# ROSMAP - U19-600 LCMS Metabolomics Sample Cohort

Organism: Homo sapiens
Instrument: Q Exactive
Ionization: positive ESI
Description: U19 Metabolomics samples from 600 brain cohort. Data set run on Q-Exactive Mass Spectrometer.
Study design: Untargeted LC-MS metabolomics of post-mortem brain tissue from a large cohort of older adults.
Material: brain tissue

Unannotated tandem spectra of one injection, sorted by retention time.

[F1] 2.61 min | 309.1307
strong (>30%): 309.1299
medium (5-30%): 81.0706 93.0705 95.0861 97.0652 99.0446 107.0859 109.0654 121.1014 123.0807 125.0963 127.0758 127.1118 133.1012 135.0805 141.0910 149.0963 165.1274 189.1275 234.0863 275.1641 291.1573

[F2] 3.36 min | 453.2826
strong (>30%): 453.2821
medium (5-30%): 53.9461 82.0437 108.8835 110.0963 243.7761 264.8674 268.8009 333.0627 355.0446 380.8511 388.4483 435.2711

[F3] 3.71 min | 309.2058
strong (>30%): 163.1120 309.2038
medium (5-30%): 81.0705 83.0499 93.0704 95.0861 99.0445 99.0809 107.0859 121.1014 123.0807 125.0962 127.0755 133.1013 135.0806 145.1012 149.0597 151.1117 205.1224 291.1955 292.2270 293.2109

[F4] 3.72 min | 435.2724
strong (>30%): 435.2712
medium (5-30%): 139.0747 149.0235 211.2586 284.8333 307.6895 354.6628 414.4384
weak (<5%): 62.9715 69.8788

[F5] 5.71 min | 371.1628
strong (>30%): 371.1626
medium (5-30%): 90.9772
weak (<5%): 62.9170 81.0704 117.9448 236.9061 280.7398 286.9967

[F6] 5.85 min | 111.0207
strong (>30%): 87.0046 88.0048 89.0025 97.0100
medium (5-30%): 70.0658 72.9378 77.9994 96.0098 98.0077
weak (<5%): 56.9657

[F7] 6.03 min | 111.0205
strong (>30%): 87.0046 88.0048 89.0025 97.0100
medium (5-30%): 72.9379 77.9993 96.0098 98.0077
weak (<5%): 70.0659 90.9482

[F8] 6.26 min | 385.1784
strong (>30%): 385.1785
medium (5-30%): 90.9772
weak (<5%): 193.2293 266.9914 375.4080

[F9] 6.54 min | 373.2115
strong (>30%): 90.9772
medium (5-30%): 70.0670 114.0116 137.0576 144.9597 147.8866 158.9642 199.7950 212.0999 226.8685 238.9074 241.0424
weak (<5%): 50.9455 56.0491 58.0778 67.9261

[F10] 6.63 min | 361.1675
strong (>30%): 90.9772 158.9642
medium (5-30%): 80.9486 163.0749 226.9518 354.9182
weak (<5%): 91.0982 120.9370 132.8571

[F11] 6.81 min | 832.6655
strong (>30%): 184.0734
medium (5-30%): 60.0816 86.0970 146.9818 201.0377 463.4161 537.2989 582.4866 595.9971 733.5806 782.5764 788.4251
weak (<5%): 73.1001 73.9267 88.1246 144.8734 157.9337 180.2334 369.9428 422.5066 730.4963 774.7015

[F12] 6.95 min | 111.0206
strong (>30%): 88.0048 89.0025 97.0100
medium (5-30%): 69.0456 70.0660 87.0046 98.0077
weak (<5%): 91.8887 96.0100

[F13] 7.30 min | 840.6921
strong (>30%): 184.0734 264.2686
medium (5-30%): 56.0504 252.2689 265.2719 282.2794
weak (<5%): 83.0863 86.0970 93.0706 107.0861 109.1016 208.9610 410.9007 687.2010 719.7210

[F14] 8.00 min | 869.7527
strong (>30%): 264.2686
medium (5-30%): 82.0657 91.8876 252.2682 265.2723 282.2804
weak (<5%): 144.9640 287.7151 356.1417 402.6920 505.4784 517.6080 523.7042 567.9315 763.1832

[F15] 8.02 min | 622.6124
strong (>30%): 264.2685 292.2997
medium (5-30%): 55.9592 97.9072 104.8805 105.0036 129.1385 203.0994 265.2718 293.3039 351.4323 549.9070

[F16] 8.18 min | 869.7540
strong (>30%): 264.2686
medium (5-30%): 252.2680 265.2722 282.2790

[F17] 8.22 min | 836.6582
strong (>30%): 90.9771 158.9640 184.0732 226.9514
medium (5-30%): 53.9117 86.0970 91.8878 91.9636 99.0399 146.9817 323.3825 362.9257 448.5128 505.8026 605.7908 605.9971 627.7323 743.9654 774.9169 785.5004 789.7003

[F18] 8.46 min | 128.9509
strong (>30%): 87.0046 113.9640
medium (5-30%): 77.9994 86.0070 96.0098 111.9687

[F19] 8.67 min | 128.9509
strong (>30%): 87.0046 113.9640
medium (5-30%): 77.9994 86.0070 96.0098
weak (<5%): 111.9687
